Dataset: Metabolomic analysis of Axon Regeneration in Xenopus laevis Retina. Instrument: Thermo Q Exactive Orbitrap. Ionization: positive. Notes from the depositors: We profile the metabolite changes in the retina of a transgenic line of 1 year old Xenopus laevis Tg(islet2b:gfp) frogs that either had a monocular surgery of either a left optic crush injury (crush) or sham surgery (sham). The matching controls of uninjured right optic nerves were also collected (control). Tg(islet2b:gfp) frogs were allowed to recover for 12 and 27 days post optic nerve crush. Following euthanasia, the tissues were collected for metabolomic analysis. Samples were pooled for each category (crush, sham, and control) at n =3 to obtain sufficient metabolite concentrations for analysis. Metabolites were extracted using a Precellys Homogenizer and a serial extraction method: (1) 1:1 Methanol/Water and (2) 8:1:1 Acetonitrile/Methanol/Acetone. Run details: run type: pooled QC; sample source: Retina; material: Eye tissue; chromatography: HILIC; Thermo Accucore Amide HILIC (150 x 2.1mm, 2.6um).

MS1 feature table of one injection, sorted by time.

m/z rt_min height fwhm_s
450.3512 1.04 9.6e4 5
488.3000 1.04 9.4e4 7
589.4275 1.04 9.0e4 5
628.4986 1.04 8.5e4 4
591.4290 1.04 8.2e4 6
568.4408 1.04 8.2e4 5
569.3134 1.04 7.9e4 5
757.4696 1.04 7.7e4 6
486.1637 1.04 7.4e4 4
708.5109 1.25 2.1e5 5
459.3293 1.27 1.5e6 4
327.0734 1.27 1.4e6 4
487.3607 1.27 1.4e6 4
429.3190 1.27 1.4e6 4
196.2063 1.27 1.3e6 4
79.9904 1.27 1.3e6 4
318.2794 1.27 1.3e6 4
314.3055 1.27 1.3e6 4
313.3215 1.27 1.3e6 4
231.1275 1.27 1.2e6 6
271.2747 1.27 1.2e6 4
409.1837 1.27 1.2e6 4
399.3084 1.27 1.2e6 4
218.1083 1.27 1.2e6 4
270.2795 1.27 1.2e6 4
473.3450 1.27 1.2e6 4
141.1024 1.27 1.2e6 6
278.0676 1.27 1.1e6 7
449.2876 1.27 1.1e6 4
221.0747 1.27 1.1e6 4
326.3784 1.27 1.1e6 4
132.0035 1.27 1.1e6 4
299.3061 1.27 1.1e6 4
401.2876 1.27 1.0e6 4
437.2359 1.27 1.0e6 4
285.2904 1.27 1.0e6 4
527.2749 1.27 9.9e5 4
173.0788 1.27 9.9e5 4
457.2773 1.27 9.9e5 4
482.4050 1.27 9.8e5 4
371.2770 1.27 9.8e5 4
348.3263 1.27 9.7e5 4
537.3399 1.27 9.5e5 4
208.1182 1.27 9.4e5 4
242.2845 1.27 9.4e5 4
483.2486 1.27 9.1e5 4
312.2899 1.27 9.0e5 4
296.2950 1.27 8.9e5 4
385.2927 1.27 8.8e5 4
526.4314 1.27 8.7e5 4
576.4100 1.27 8.7e5 4
414.2155 1.27 8.6e5 4
217.0779 1.27 8.6e5 6
453.2100 1.27 8.5e5 4
121.9748 1.27 8.5e5 4
81.0454 1.27 8.5e5 10
445.3138 1.27 8.4e5 4
88.1128 1.27 8.2e5 4
100.1127 1.27 8.0e5 4
495.0906 1.27 8.0e5 4
503.3555 1.27 8.0e5 4
610.3717 1.27 7.9e5 4
111.0922 1.27 7.9e5 4
215.1257 1.27 7.8e5 4
438.3789 1.27 7.8e5 4
498.3999 1.27 7.7e5 4
597.3400 1.27 7.6e5 4
146.0191 1.27 7.5e5 4
531.3869 1.27 7.4e5 4
258.2793 1.27 7.3e5 4
114.1282 1.27 7.2e5 4
581.3662 1.27 7.2e5 4
454.3737 1.27 7.2e5 4
245.1109 1.27 7.2e5 6
553.3140 1.27 7.2e5 4
512.4157 1.27 7.1e5 4
452.3219 1.27 7.1e5 4
295.0885 1.27 7.1e5 4
468.3895 1.27 7.0e5 4
91.0548 1.27 7.0e5 4
517.3712 1.27 6.9e5 4
571.3013 1.27 6.8e5 4
338.2610 1.27 6.6e5 4
405.2614 1.27 6.6e5 4
158.1542 1.27 6.6e5 6
275.1469 1.27 6.5e5 5
357.2612 1.27 6.5e5 4
206.0790 1.27 6.4e5 6
570.4575 1.27 6.3e5 4
272.2950 1.27 6.3e5 6
130.1593 1.27 6.3e5 4
155.1545 1.27 6.2e5 4
366.2924 1.27 6.2e5 4
270.3157 1.27 6.2e5 4
148.0970 1.27 6.1e5 4
368.4254 1.27 6.1e5 4
405.0534 1.27 6.1e5 4
411.1617 1.27 6.0e5 14
319.1730 1.27 5.9e5 4
440.3583 1.27 5.8e5 4
489.3398 1.27 5.8e5 4
615.3272 1.27 5.8e5 4
484.3843 1.27 5.8e5 4
313.1988 1.27 5.7e5 7
439.2224 1.27 5.7e5 4
542.4263 1.27 5.6e5 4
317.0494 1.27 5.6e5 4
641.3664 1.27 5.5e5 4
556.4420 1.27 5.5e5 4
148.9937 1.27 5.5e5 5
587.2750 1.27 5.5e5 4
102.1283 1.27 5.5e5 4
333.1885 1.27 5.4e5 6
547.3606 1.27 5.4e5 4
228.2325 1.27 5.3e5 7
424.3631 1.27 5.1e5 4
631.3012 1.27 5.1e5 4
421.2329 1.27 5.1e5 4
503.3347 1.27 5.0e5 4
289.1414 1.27 5.0e5 5
575.4133 1.27 4.9e5 4
511.0856 1.27 4.8e5 4
153.1389 1.27 4.8e5 9
396.3321 1.27 4.8e5 4
481.2618 1.27 4.8e5 4
497.2361 1.27 4.8e5 4
355.2820 1.27 4.8e5 8
312.3628 1.27 4.7e5 5
528.4107 1.27 4.6e5 4
410.3473 1.27 4.6e5 9
296.2434 1.27 4.5e5 4
625.3922 1.27 4.5e5 4
118.0867 1.27 4.4e5 4
614.4837 1.27 4.4e5 4
547.3818 1.27 4.3e5 4
327.2507 1.27 4.3e5 7
509.2878 1.27 4.3e5 4
425.2872 1.27 4.3e5 6
664.4624 1.27 4.3e5 10
243.1558 1.27 4.2e5 5
520.3327 1.27 4.2e5 4
97.0767 1.27 4.2e5 7
330.3157 1.27 4.2e5 6
675.3277 1.27 4.2e5 4
543.2491 1.27 4.1e5 4
341.2663 1.27 4.1e5 6
519.3294 1.27 4.0e5 4
685.3931 1.27 4.0e5 4
586.4523 1.27 3.9e5 4
475.3033 1.27 3.9e5 6
540.4257 1.27 3.9e5 4
224.1857 1.27 3.9e5 4
563.3558 1.27 3.8e5 4
600.4681 1.27 3.8e5 4
561.3976 1.27 3.7e5 4
579.1609 1.27 3.6e5 9
533.3456 1.27 3.6e5 4
591.3871 1.27 3.6e5 4
505.3138 1.27 3.5e5 4
533.3663 1.27 3.5e5 4
374.3419 1.27 3.4e5 4
549.3403 1.27 3.4e5 6
507.3295 1.27 3.3e5 4
71.0822 1.27 3.3e5 4
459.3086 1.27 3.3e5 4
546.3998 1.27 3.3e5 4
434.3127 1.27 3.2e5 4
621.4395 1.27 3.2e5 9
489.3193 1.27 3.2e5 4
577.3720 1.27 3.2e5 4
97.0402 1.27 3.1e5 5
355.1246 1.27 3.1e5 6
533.3875 1.27 3.1e5 4
551.3555 1.27 3.1e5 4
635.4130 1.27 3.0e5 4
461.2874 1.27 3.0e5 4
479.0960 1.27 3.0e5 4
460.2548 1.27 3.0e5 4
590.4254 1.27 2.9e5 8
314.2174 1.27 2.9e5 4
307.0790 1.27 2.8e5 4
634.4522 1.27 2.8e5 4
280.1911 1.27 2.8e5 6
659.3527 1.27 2.8e5 9
389.2509 1.27 2.8e5 6
270.1911 1.27 2.7e5 6
591.4078 1.27 2.7e5 4
421.0480 1.27 2.6e5 4
431.2767 1.27 2.6e5 6
447.3833 1.27 2.6e5 4
619.4394 1.27 2.6e5 4
525.2884 1.27 2.5e5 5
577.3925 1.27 2.5e5 4
593.3665 1.27 2.4e5 7
334.2872 1.27 2.4e5 6
499.2222 1.27 2.4e5 9
630.4785 1.27 2.4e5 9
377.2148 1.27 2.4e5 7
595.3821 1.27 2.4e5 6
572.4364 1.27 2.4e5 9
90.0920 1.27 2.3e5 5
607.3816 1.27 2.3e5 4
567.3484 1.27 2.3e5 9
473.2644 1.27 2.3e5 9
605.4239 1.27 2.3e5 4
658.5096 1.27 2.2e5 9
463.3031 1.27 2.2e5 5
639.4082 1.27 2.2e5 4
496.4205 1.27 2.2e5 4
408.3685 1.27 2.2e5 4
611.3561 1.27 2.2e5 4
541.2618 1.27 2.1e5 9
678.4781 1.27 2.1e5 9
352.3055 1.27 2.1e5 9
633.2979 1.27 2.1e5 4
567.3297 1.27 2.0e5 10
621.3976 1.27 2.0e5 13
222.1700 1.27 2.0e5 10
298.1282 1.30 1.1e5 9
709.5133 1.30 1.0e5 9
681.4823 1.30 7.7e4 8
87.0922 1.34 8.7e5 4
394.3524 1.34 3.8e5 10
433.2407 1.34 2.6e5 9
121.0164 1.34 2.5e5 5
69.0454 1.34 1.9e5 5
703.3786 1.34 1.7e5 6
412.1648 1.34 1.6e5 14
400.3051 1.34 1.6e5 7
115.1231 1.34 1.6e5 15
644.4931 1.34 1.5e5 7
698.5346 1.34 1.5e5 14
439.3816 1.34 1.3e5 6
713.4435 1.34 1.3e5 6
676.3283 1.34 1.2e5 14
469.3922 1.34 1.1e5 9
513.4184 1.34 1.1e5 7
146.0687 1.34 1.1e5 8
709.4913 1.34 1.0e5 6
656.3938 1.34 1.0e5 10
642.3685 1.34 9.9e4 7
574.9105 1.34 9.7e4 17
457.1490 1.34 9.4e4 6
510.4357 1.34 9.4e4 9
683.4332 1.34 9.1e4 9
504.3371 1.34 9.0e4 7
679.4384 1.34 9.0e4 19
545.2449 1.34 8.9e4 18
660.4880 1.34 8.7e4 10
626.3946 1.34 8.7e4 6
261.1060 1.34 7.7e4 14
686.3945 1.34 7.7e4 6
635.4333 1.34 7.6e4 7
568.4563 1.34 7.5e4 10
591.4282 1.34 7.5e4 6
830.5014 1.34 7.4e4 7
597.1307 1.34 7.3e4 22
106.0460 1.36 3.7e5 6
121.9745 1.36 1.4e5 5
665.4652 1.36 1.3e5 7
87.6994 1.36 9.3e4 13
746.5610 1.36 8.6e4 7
796.5403 1.36 7.1e4 20
399.3074 1.37 3.1e5 6
88.1126 1.37 2.6e5 4
659.5823 1.37 2.1e5 10
391.1928 1.37 1.9e5 15
669.4174 1.37 1.8e5 6
571.4601 1.37 1.4e5 6
285.2098 1.37 1.2e5 7
485.1607 1.37 1.2e5 14
403.0817 1.37 1.2e5 17
729.4175 1.37 1.2e5 6
460.2757 1.37 1.0e5 3
616.3296 1.37 9.5e4 7
569.3137 1.37 9.2e4 7
584.4723 1.37 8.8e4 7
652.4106 1.37 7.7e4 14
766.5300 1.37 7.3e4 12
319.2821 1.43 1.3e5 13
79.9903 1.44 1.3e6 4
631.3000 1.44 4.8e5 6
483.2478 1.44 4.5e5 6
579.1606 1.44 3.4e5 7
368.4246 1.44 2.9e5 7
575.4123 1.44 2.3e5 6
635.4118 1.44 2.2e5 4
680.4791 1.44 2.2e5 6
489.3608 1.44 2.2e5 7
312.3620 1.44 1.9e5 6
619.4383 1.44 1.8e5 4
269.2147 1.44 1.6e5 8
655.4001 1.44 1.6e5 7
577.3911 1.44 1.6e5 6
469.4438 1.44 1.4e5 7
416.2847 1.44 1.3e5 13
438.2385 1.44 1.3e5 7
422.3832 1.44 1.2e5 7
254.2839 1.44 1.2e5 9
639.1687 1.44 1.1e5 6
438.1963 1.44 1.1e5 7
699.4070 1.44 1.1e5 4
617.3228 1.44 1.1e5 6
705.1340 1.44 1.0e5 8
342.2117 1.44 1.0e5 6
228.1016 1.44 1.0e5 10
615.4862 1.44 9.3e4 18
585.2872 1.44 9.1e4 4
420.3312 1.44 7.8e4 9
403.1928 1.48 1.2e5 7
472.3626 1.48 9.3e4 7
508.3328 1.48 7.4e4 7
540.4461 1.48 7.2e4 8
180.0588 1.49 1.4e6 4
95.0608 1.49 1.4e6 4
123.0792 1.49 1.3e6 4
195.1226 1.49 1.3e6 4
282.3152 1.49 1.3e6 7
460.2686 1.49 1.2e6 6
393.2088 1.49 1.2e6 4
251.1850 1.49 1.2e6 4
123.0554 1.49 1.1e6 4
268.2114 1.49 1.1e6 4
440.4092 1.49 1.1e6 4
432.2799 1.49 1.0e6 4
233.2010 1.49 1.0e6 4
277.1046 1.49 9.8e5 4
144.9821 1.49 9.7e5 4
239.1486 1.49 9.5e5 4
240.1803 1.49 9.5e5 4
125.1074 1.49 9.4e5 4
365.1567 1.49 9.2e5 7
86.0970 1.49 8.5e5 4
331.2086 1.49 8.3e5 7
557.1787 1.49 7.9e5 7
532.3833 1.49 7.5e5 7
228.2684 1.49 7.3e5 7
277.0774 1.49 7.0e5 4
102.0917 1.49 7.0e5 4
566.3447 1.49 6.7e5 7
173.0784 1.49 6.7e5 4
488.3571 1.49 6.5e5 7
620.4358 1.49 6.4e5 7
215.1252 1.49 6.4e5 4
308.2427 1.49 6.0e5 4
476.3059 1.49 5.9e5 7
437.2352 1.49 5.8e5 4
328.2325 1.49 5.7e5 7
127.1231 1.49 5.6e5 4
314.3048 1.49 5.4e5 4
522.3185 1.49 5.3e5 7
208.1178 1.49 5.3e5 4
495.0898 1.49 5.2e5 4
146.1174 1.49 5.2e5 4
313.3208 1.49 4.9e5 4
141.1385 1.49 4.7e5 4
132.0032 1.49 4.6e5 4
326.2532 1.49 4.4e5 7
271.2740 1.49 4.3e5 7
453.2088 1.49 4.3e5 7
233.0784 1.49 4.3e5 4
146.9803 1.49 4.2e5 4
173.1072 1.49 4.2e5 7
102.1281 1.49 4.2e5 4
468.4405 1.49 4.2e5 7
444.3311 1.49 4.2e5 7
182.1902 1.49 4.1e5 4
654.3970 1.49 4.1e5 7
296.2429 1.49 4.0e5 4
100.1125 1.49 3.9e5 4
139.1229 1.49 3.7e5 4
82.0531 1.49 3.6e5 4
698.4233 1.49 3.6e5 7
322.2948 1.49 3.6e5 6
146.0187 1.49 3.5e5 4
399.2499 1.49 3.5e5 7
478.2924 1.49 3.4e5 7
167.1541 1.49 3.3e5 4
641.3652 1.49 3.2e5 7
336.3103 1.49 3.0e5 6
130.1591 1.49 3.0e5 4
296.2943 1.49 3.0e5 4
224.1854 1.49 3.0e5 4
242.2839 1.49 3.0e5 7
313.1980 1.49 2.9e5 4
497.2351 1.49 2.9e5 7
380.3365 1.49 2.9e5 4
350.3259 1.49 2.9e5 7
322.1347 1.49 2.8e5 4
102.0553 1.49 2.8e5 4
708.4882 1.49 2.8e5 7
366.3209 1.49 2.7e5 7
675.3262 1.49 2.7e5 7
69.0454 1.49 2.7e5 4
97.0401 1.49 2.6e5 4
372.2586 1.49 2.5e5 7
396.3314 1.49 2.4e5 7
141.1021 1.49 2.3e5 5
258.2788 1.49 2.3e5 7
742.4492 1.49 2.3e5 4
